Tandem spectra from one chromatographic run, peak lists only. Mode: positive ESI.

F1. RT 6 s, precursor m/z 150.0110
mz,intensity
105.0276,100
104.0047,83
128.0185,62
108.9857,55
131.9998,48
150.0094,40

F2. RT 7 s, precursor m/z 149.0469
mz,intensity
105.0275,100
131.9961,58
125.0368,53
131.0143,53

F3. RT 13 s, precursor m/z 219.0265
mz,intensity
219.0262,100
209.0467,23
159.0185,10
200.0408,10
208.0104,9
199.0327,8
147.0165,7
183.0359,7
182.9531,6
105.0313,5
194.9829,5
158.9976,5
212.0680,5
179.0351,5

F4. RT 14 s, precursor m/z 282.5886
mz,intensity
192.0543,100
183.0496,44
193.0544,14
200.0444,9
203.0405,9
174.0427,8
184.0493,7
145.0511,6
85.0267,5
165.0375,5
263.0567,5
127.0357,5
148.0355,4
161.0271,4

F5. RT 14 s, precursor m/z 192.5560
mz,intensity
183.0489,100
161.0275,76
162.0423,63
145.0479,44
173.0291,42
147.0381,40
174.0420,35
132.0309,35
85.0245,33
119.0178,31
153.0385,30
146.0232,26
156.0449,26
185.0309,25

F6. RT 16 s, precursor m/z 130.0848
mz,intensity
130.0836,100
84.0753,14
84.0382,5
128.0210,5
114.0828,3
85.0208,2
112.0579,2
119.0175,2
124.9966,2
125.9428,2

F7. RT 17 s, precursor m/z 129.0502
mz,intensity
129.0509,100
84.0785,42
110.0088,25
97.0048,21
84.0362,19
112.0851,17

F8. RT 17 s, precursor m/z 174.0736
mz,intensity
174.0750,100
128.0691,40
128.9514,17
134.9366,15
123.9410,14
111.0110,14
116.0689,13
146.0050,10
114.9701,9
149.9342,8
146.9636,6
167.9699,6

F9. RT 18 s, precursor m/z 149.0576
mz,intensity
149.0584,100
130.0460,29
84.0366,18
102.0492,10
105.0312,9
103.0423,7
139.0166,6
133.0293,6
85.0440,5
124.9993,4
106.9850,4
125.9556,3
131.0551,3

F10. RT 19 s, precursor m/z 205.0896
mz,intensity
186.0751,100
142.0471,20
130.0480,16
205.0885,9
114.0521,7
187.0761,6
168.0629,6
140.0675,4
84.0408,3
158.0810,3

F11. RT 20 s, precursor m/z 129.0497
mz,intensity
129.0492,100
84.0400,18
105.0654,10
84.0758,7
112.0832,4
113.0854,3
122.9757,3
126.9641,3

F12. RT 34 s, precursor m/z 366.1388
mz,intensity
366.1393,100
191.0323,19
93.0332,18
337.0818,16
334.0903,13
286.9575,11
136.9374,10
265.9811,10
323.1140,9

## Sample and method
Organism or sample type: Homo sapiens
MS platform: maXis
Clinical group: healthy
Material: feces
Title: DrugMetabolism
MassIVE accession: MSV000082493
